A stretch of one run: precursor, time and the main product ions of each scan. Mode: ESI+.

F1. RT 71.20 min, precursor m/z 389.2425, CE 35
114.0411  4
129.9883  25
130.9671  11
141.9282  15
143.0720  7
159.0036  100
159.9984  50
161.0894  14
183.9816  25
184.9981  17
186.0794  6
221.0675  13
373.2125  18
374.3095  8

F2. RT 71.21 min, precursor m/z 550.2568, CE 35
403.2882  100
421.1679  8
475.3551  10
532.3096  3

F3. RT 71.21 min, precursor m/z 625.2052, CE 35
299.2047  13
403.3536  50
404.2335  9
459.0167  11
477.0490  21
487.2183  29
501.2283  12
503.5009  8
565.4221  19
567.1884  11
589.4193  12
593.3168  9
606.1550  44
607.2442  100

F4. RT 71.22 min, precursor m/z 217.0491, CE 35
161.0565  7
173.0704  14
188.9545  46
201.9993  100

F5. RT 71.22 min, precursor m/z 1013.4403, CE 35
668.3181  39
686.6756  21
753.1337  22
773.7787  31
823.6021  22
841.3491  50
883.6807  53
938.5724  70
951.5413  33
957.7842  31
968.5764  25
980.7991  53
989.8660  43
995.2291  100

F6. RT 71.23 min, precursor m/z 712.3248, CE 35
274.2619  5
287.3115  3
308.1955  5
339.2585  27
341.2563  12
387.3826  21
405.4313  16
462.3480  9
547.4678  16
565.3574  100
583.2944  6
637.3715  17
693.7269  4
694.4805  18

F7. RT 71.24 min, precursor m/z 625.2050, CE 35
299.2859  15
351.1430  16
379.4595  11
403.4210  60
477.0781  11
487.3622  35
495.2920  10
505.2431  24
525.4123  9
531.2764  9
537.4607  16
595.4897  9
606.4210  38
607.3930  100

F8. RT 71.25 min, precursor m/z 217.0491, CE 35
160.9649  6
173.0887  17
189.0241  38
202.0515  100

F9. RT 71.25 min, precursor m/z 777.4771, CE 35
235.0753  23
531.3213  25
591.4665  35
648.6985  19
654.2329  22
679.6664  20
693.9876  36
696.3060  25
699.7121  24
719.4186  42
722.3629  20
741.1674  30
759.5168  100
760.5284  42

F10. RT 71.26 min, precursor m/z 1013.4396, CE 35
449.4688  27
658.5386  21
749.1393  25
771.2601  17
785.6515  20
805.5767  21
808.2748  24
866.5294  47
883.1996  100
884.4990  94
915.4763  27
919.5482  19
994.8765  93
995.6925  77

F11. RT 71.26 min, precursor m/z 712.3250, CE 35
274.1695  9
308.0604  4
339.2715  30
341.1589  15
345.2922  4
387.3065  28
405.3019  18
462.3552  13
547.4142  10
565.4325  100
583.4144  4
637.3972  13
693.9121  9
694.5876  13

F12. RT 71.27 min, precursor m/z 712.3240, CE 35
237.1452  4
274.2075  7
308.2594  4
339.1929  25
341.2167  12
387.3085  27
405.3870  16
462.4177  7
547.4694  11
565.3448  100
583.4354  5
637.4100  13
693.8682  6
694.5996  18

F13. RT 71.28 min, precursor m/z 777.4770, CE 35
333.3043  41
535.5689  58
642.6425  45
648.7388  48
654.1370  44
672.6212  41
695.6125  50
717.5278  54
733.6249  48
741.1998  88
742.8216  89
758.7143  77
759.4749  100
760.0862  64

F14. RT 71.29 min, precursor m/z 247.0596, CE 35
217.1071  3
232.0204  100
233.0403  20

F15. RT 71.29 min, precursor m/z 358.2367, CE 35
180.0393  8
208.1356  32
215.2007  10
218.1116  8
220.1893  10
270.2720  8
294.2322  12
296.2787  21
312.3526  27
314.3596  100
316.2685  59
330.3724  17
339.2697  8
340.2865  65

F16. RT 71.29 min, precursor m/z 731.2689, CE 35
423.4756  84
535.5256  24
569.6376  28
577.5981  30
583.3720  92
601.3867  75
609.5303  31
673.3898  39
685.4732  27
698.4724  28
704.2902  26
712.7742  100
719.9128  38
724.9957  24

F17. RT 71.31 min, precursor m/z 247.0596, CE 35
217.0074  3
232.0494  100
233.0392  18

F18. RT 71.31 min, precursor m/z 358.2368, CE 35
208.1426  36
215.1333  10
218.1495  9
220.1003  10
270.1743  12
272.2404  8
294.2121  14
296.3466  21
312.2733  26
314.3325  100
316.2851  61
330.2921  15
339.2219  9
340.2804  69

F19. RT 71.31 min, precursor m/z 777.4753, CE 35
333.3362  25
535.2065  27
555.8445  17
603.7897  48
618.8373  19
625.5480  29
653.4814  21
695.4726  26
715.5459  24
732.2554  21
733.7327  22
745.5963  17
759.5804  100
760.7403  69

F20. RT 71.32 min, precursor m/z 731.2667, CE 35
485.1691  38
535.1912  41
558.6241  29
565.4839  39
583.3047  39
601.3889  46
602.4726  55
685.8411  29
695.4001  25
698.1862  32
699.1057  43
703.1032  26
712.5080  100
713.4902  58

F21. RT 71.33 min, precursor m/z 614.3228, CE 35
398.2139  82
425.3085  36
441.6747  36
497.4290  39
533.7944  38
549.2122  41
553.3893  41
554.4377  69
555.5656  36
558.1627  40
564.5013  46
581.3955  83
595.5945  100
596.3943  81

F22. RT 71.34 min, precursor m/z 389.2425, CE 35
114.0413  4
130.0475  25
142.0124  15
158.9767  100
184.0815  28
372.1430  17

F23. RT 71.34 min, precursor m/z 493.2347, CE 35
171.0606  2
217.0742  23
243.2008  11
251.1516  13
275.1196  9
318.0968  2
354.3472  3
364.1355  100
372.3127  3
475.3094  12
476.2362  5

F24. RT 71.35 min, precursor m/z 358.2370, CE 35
208.1133  37
215.2122  8
218.2479  9
220.2016  10
232.1122  7
270.2713  8
294.2515  13
296.3311  25
312.2676  29
314.3212  100
316.2480  59
330.3662  15
339.2429  10
340.2964  67

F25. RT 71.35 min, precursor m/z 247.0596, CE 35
217.0249  3
232.0513  100
233.0645  30

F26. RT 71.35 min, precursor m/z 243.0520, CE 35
131.1153  20
144.8661  11
159.1527  8
169.1517  11
198.1577  8
199.2152  10
201.0444  13
201.9573  13
215.2115  30
216.0921  10
225.1435  55
226.2238  12
236.1299  100
238.2171  8

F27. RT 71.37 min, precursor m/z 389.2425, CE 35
113.9888  4
129.9369  24
142.0485  16
158.9823  100
184.0012  28
260.2227  2
372.3357  13

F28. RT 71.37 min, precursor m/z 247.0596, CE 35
217.0009  3
231.9939  100

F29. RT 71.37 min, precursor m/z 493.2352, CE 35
187.9571  2
217.1466  26
243.2162  12
251.0643  11
275.1762  10
277.1975  2
346.1951  2
354.3734  2
364.1213  100
372.1888  2
475.3095  9
476.3242  6

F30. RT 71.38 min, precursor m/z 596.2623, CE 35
257.1888  2
275.1108  2
322.2659  3
348.2079  3
489.2907  4
521.1990  10
522.3399  3
564.3467  100
565.3293  33
578.4315  2

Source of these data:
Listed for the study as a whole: Petroselinum crispum, blank sample
Acquired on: LTQ-FT (Thermo Fisher Scientific)
Sample: organism: Petroselinum crispum; tissue: root; cultivar: Paramount
Dataset: LC-MS analysis of parsley
Accession: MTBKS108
